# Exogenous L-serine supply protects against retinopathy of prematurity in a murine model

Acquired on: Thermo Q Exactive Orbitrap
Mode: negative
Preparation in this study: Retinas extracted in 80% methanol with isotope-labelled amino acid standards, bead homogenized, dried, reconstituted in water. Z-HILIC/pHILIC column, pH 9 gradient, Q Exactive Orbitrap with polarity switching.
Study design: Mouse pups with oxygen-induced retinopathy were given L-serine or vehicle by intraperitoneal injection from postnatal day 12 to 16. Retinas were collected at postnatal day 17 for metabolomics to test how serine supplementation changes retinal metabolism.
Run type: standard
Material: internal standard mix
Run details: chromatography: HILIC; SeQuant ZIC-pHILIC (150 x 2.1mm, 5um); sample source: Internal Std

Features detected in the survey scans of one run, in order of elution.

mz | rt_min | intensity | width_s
872.6452 | 21.79 | 1.0e4 | 19
705.7121 | 21.79 | 1.0e4 | 19
840.6975 | 21.79 | 7.4e3 | 17
82.9735 | 21.79 | 7.3e3 | 22
734.7332 | 21.79 | 7.1e3 | 11
689.7382 | 21.79 | 6.3e3 | 11
96.9870 | 21.81 | 4.0e4 | 15
284.8974 | 21.81 | 2.3e4 | 19
140.9383 | 21.81 | 2.1e4 | 21
375.8681 | 21.81 | 2.1e4 | 15
440.8594 | 21.81 | 1.5e4 | 17
202.9513 | 21.81 | 1.2e4 | 11
562.7982 | 21.81 | 1.0e4 | 18
636.7563 | 21.81 | 9.0e3 | 15
506.8317 | 21.81 | 8.0e3 | 17
697.7263 | 21.81 | 7.0e3 | 14
145.9821 | 21.81 | 6.6e3 | 11
583.7746 | 21.81 | 6.4e3 | 21
408.8539 | 21.84 | 2.5e4 | 14
644.7443 | 21.84 | 2.0e4 | 19
347.8848 | 21.84 | 1.6e4 | 14
469.8228 | 21.84 | 1.1e4 | 17
84.4545 | 21.84 | 7.5e3 | 25
250.9387 | 21.84 | 6.2e3 | 8
456.8337 | 21.86 | 2.7e4 | 21
206.9487 | 21.86 | 2.5e4 | 18
424.8279 | 21.86 | 2.3e4 | 24
472.8075 | 21.86 | 2.3e4 | 30
522.8054 | 21.86 | 2.0e4 | 18
628.7699 | 21.86 | 1.7e4 | 18
538.7796 | 21.86 | 1.7e4 | 28
578.7720 | 21.86 | 1.1e4 | 22
962.6369 | 21.86 | 8.7e3 | 12
946.6627 | 21.86 | 6.8e3 | 11
778.6907 | 21.86 | 6.2e3 | 17
355.8718 | 21.88 | 2.7e4 | 14
363.8588 | 21.88 | 2.2e4 | 19
222.9138 | 21.88 | 1.4e4 | 19
383.8553 | 21.88 | 1.4e4 | 19
750.7078 | 21.88 | 8.8e3 | 18
611.7580 | 21.88 | 8.1e3 | 10
162.9969 | 21.88 | 7.8e3 | 14
162.9217 | 21.88 | 7.7e3 | 8
115.0000 | 21.88 | 7.6e3 | 19
656.7517 | 21.88 | 7.0e3 | 21
122.9913 | 21.88 | 6.1e3 | 12
660.7179 | 21.91 | 1.0e4 | 28
100.9663 | 21.91 | 9.2e3 | 18
591.7612 | 21.91 | 8.2e3 | 22
500.8235 | 21.91 | 6.4e3 | 21
95.0238 | 21.93 | 1.1e4 | 57
216.0880 | 21.93 | 7.6e3 | 18
888.6197 | 21.93 | 6.8e3 | 22
599.7481 | 21.93 | 6.7e3 | 22
101.0051 | 21.93 | 6.2e3 | 19
132.0554 | 21.95 | 3.7e4 | 72
131.0350 | 21.95 | 3.3e4 | 19
121.0506 | 21.95 | 2.2e4 | 65
90.0086 | 21.95 | 2.1e4 | 15
133.0506 | 21.95 | 1.7e4 | 22
130.0397 | 21.95 | 1.7e4 | 19
171.0663 | 21.95 | 1.5e4 | 19
175.0613 | 21.95 | 1.3e4 | 21
485.7974 | 21.95 | 1.0e4 | 10
189.0770 | 21.95 | 1.0e4 | 73
162.0659 | 21.95 | 1.0e4 | 22
202.0722 | 21.95 | 9.1e3 | 21
116.0241 | 21.95 | 8.3e3 | 19
161.0456 | 21.95 | 8.1e3 | 18
119.0236 | 21.95 | 8.0e3 | 19
160.0503 | 21.95 | 7.9e3 | 18
198.0773 | 21.95 | 7.9e3 | 28
187.0612 | 21.95 | 7.6e3 | 19
133.0393 | 21.95 | 6.9e3 | 15
193.0719 | 21.95 | 6.9e3 | 10
516.7974 | 21.95 | 6.6e3 | 35
146.0346 | 21.95 | 6.5e3 | 17
228.0880 | 21.95 | 6.4e3 | 15
145.0506 | 21.97 | 3.3e4 | 64
91.0290 | 21.97 | 3.0e4 | 64
163.0612 | 21.97 | 2.9e4 | 66
122.0346 | 21.97 | 2.6e4 | 22
148.0503 | 21.97 | 2.4e4 | 62
136.0503 | 21.97 | 2.2e4 | 73
134.0347 | 21.97 | 2.0e4 | 61
157.0506 | 21.97 | 1.9e4 | 15
172.0615 | 21.97 | 1.2e4 | 14
149.0455 | 21.97 | 1.1e4 | 24
108.0190 | 21.97 | 1.1e4 | 19
190.0722 | 21.97 | 9.4e3 | 14
173.0457 | 21.97 | 8.8e3 | 10
146.0710 | 21.97 | 7.4e3 | 18
173.0820 | 21.97 | 7.0e3 | 22
201.0769 | 21.97 | 6.5e3 | 18
162.0771 | 21.97 | 6.5e3 | 11
93.0082 | 21.97 | 6.2e3 | 21
120.0189 | 22.02 | 3.1e4 | 7
676.6915 | 22.04 | 6.7e3 | 21
488.7814 | 22.07 | 1.1e4 | 15
154.9141 | 22.07 | 8.1e3 | 19
570.7269 | 22.07 | 6.2e3 | 17
464.7628 | 22.09 | 1.0e4 | 33
532.7721 | 22.09 | 6.3e3 | 18
227.2006 | 22.11 | 6.4e3 | 87
215.8365 | 22.14 | 4.2e4 | 287
203.8332 | 22.14 | 2.4e4 | 331
206.8362 | 22.14 | 1.1e4 | 61
207.8287 | 22.14 | 8.1e3 | 51
398.7911 | 22.18 | 6.6e3 | 29
101.0051 | 22.21 | 7.7e3 | 46
344.8226 | 22.21 | 7.6e3 | 24
198.0773 | 22.25 | 6.4e3 | 53
120.0190 | 22.27 | 3.4e4 | 15
121.0197 | 22.30 | 6.6e3 | 8
185.0895 | 22.34 | 2.2e4 | 19
230.0747 | 22.34 | 1.1e4 | 21
133.0506 | 22.37 | 1.7e4 | 51
229.0795 | 22.37 | 1.7e4 | 24
84.4545 | 22.37 | 7.1e3 | 11
237.0936 | 22.37 | 7.0e3 | 25
122.0346 | 22.39 | 3.0e4 | 44
136.0503 | 22.39 | 2.8e4 | 21
90.0086 | 22.39 | 2.0e4 | 14
118.0397 | 22.39 | 1.5e4 | 50
186.0772 | 22.39 | 1.4e4 | 42
189.0770 | 22.39 | 1.3e4 | 28
162.0659 | 22.39 | 1.1e4 | 55
149.0456 | 22.39 | 1.0e4 | 14
319.0624 | 22.39 | 9.8e3 | 17
136.9352 | 22.39 | 9.3e3 | 32
161.0454 | 22.39 | 9.0e3 | 7
97.0394 | 22.39 | 8.4e3 | 18
193.0718 | 22.39 | 7.4e3 | 19
158.0458 | 22.39 | 7.2e3 | 36
164.0453 | 22.39 | 7.1e3 | 33
172.9151 | 22.41 | 1.2e4 | 7
253.0677 | 22.41 | 6.2e3 | 18
120.0190 | 22.44 | 3.6e4 | 10
245.0535 | 22.44 | 1.5e4 | 19
118.9917 | 22.44 | 1.5e4 | 14
91.0290 | 22.46 | 3.4e4 | 51
131.0350 | 22.46 | 3.1e4 | 42
157.0507 | 22.46 | 1.8e4 | 22
119.0391 | 22.46 | 1.5e4 | 57
175.0612 | 22.46 | 1.4e4 | 25
159.0663 | 22.46 | 1.4e4 | 42
76.9810 | 22.46 | 1.3e4 | 47
171.0664 | 22.46 | 1.2e4 | 50
177.0769 | 22.46 | 1.0e4 | 28
146.0346 | 22.46 | 8.9e3 | 13
138.0660 | 22.46 | 7.6e3 | 25
173.0457 | 22.46 | 7.2e3 | 30
106.0594 | 22.46 | 6.2e3 | 26
193.1037 | 22.48 | 1.1e4 | 21
254.8737 | 22.53 | 1.1e4 | 97
195.0851 | 22.55 | 1.4e4 | 25
134.0458 | 22.58 | 9.8e3 | 59
95.9844 | 22.60 | 3.4e4 | 17
146.9646 | 22.60 | 6.9e3 | 93
211.0591 | 22.60 | 6.4e3 | 22
178.0585 | 22.62 | 1.1e4 | 18
84.4542 | 22.62 | 7.4e3 | 60
221.0674 | 22.62 | 6.5e3 | 19
119.0394 | 22.69 | 1.5e4 | 18
205.0934 | 22.69 | 1.5e4 | 18
182.1080 | 22.69 | 1.0e4 | 21
187.0698 | 22.69 | 9.0e3 | 21
194.9385 | 22.71 | 3.8e4 | 25
76.9808 | 22.71 | 1.3e4 | 15
94.9621 | 22.74 | 4.2e4 | 10
120.0189 | 22.74 | 3.5e4 | 7
172.9152 | 22.81 | 2.5e4 | 15
76.9567 | 22.83 | 1.4e4 | 30
172.9163 | 22.85 | 2.2e4 | 22
118.9926 | 22.85 | 1.4e4 | 22
354.8329 | 22.88 | 6.4e3 | 41
176.9279 | 22.90 | 7.8e3 | 29
101.0050 | 22.92 | 8.5e3 | 15
149.0456 | 22.92 | 7.1e3 | 16
78.3639 | 22.92 | 6.2e3 | 47
172.9981 | 22.94 | 2.1e4 | 15
76.9811 | 22.94 | 1.4e4 | 40
316.8770 | 22.97 | 1.2e4 | 156
154.9812 | 22.99 | 1.2e4 | 16
119.0387 | 23.01 | 1.4e4 | 12
76.9808 | 23.01 | 1.2e4 | 14
127.8959 | 23.04 | 4.0e4 | 5
137.0343 | 23.04 | 3.1e4 | 5
212.8336 | 23.04 | 2.7e4 | 5
147.0285 | 23.04 | 2.5e4 | 5
121.0282 | 23.04 | 2.3e4 | 11
117.0182 | 23.04 | 2.3e4 | 8
214.8317 | 23.04 | 2.3e4 | 5
208.9334 | 23.04 | 2.2e4 | 7
133.9903 | 23.04 | 2.2e4 | 10
115.0024 | 23.04 | 1.6e4 | 8
165.0391 | 23.04 | 1.5e4 | 80
224.8023 | 23.04 | 1.5e4 | 7
198.9040 | 23.04 | 1.5e4 | 5
216.8290 | 23.04 | 1.1e4 | 8
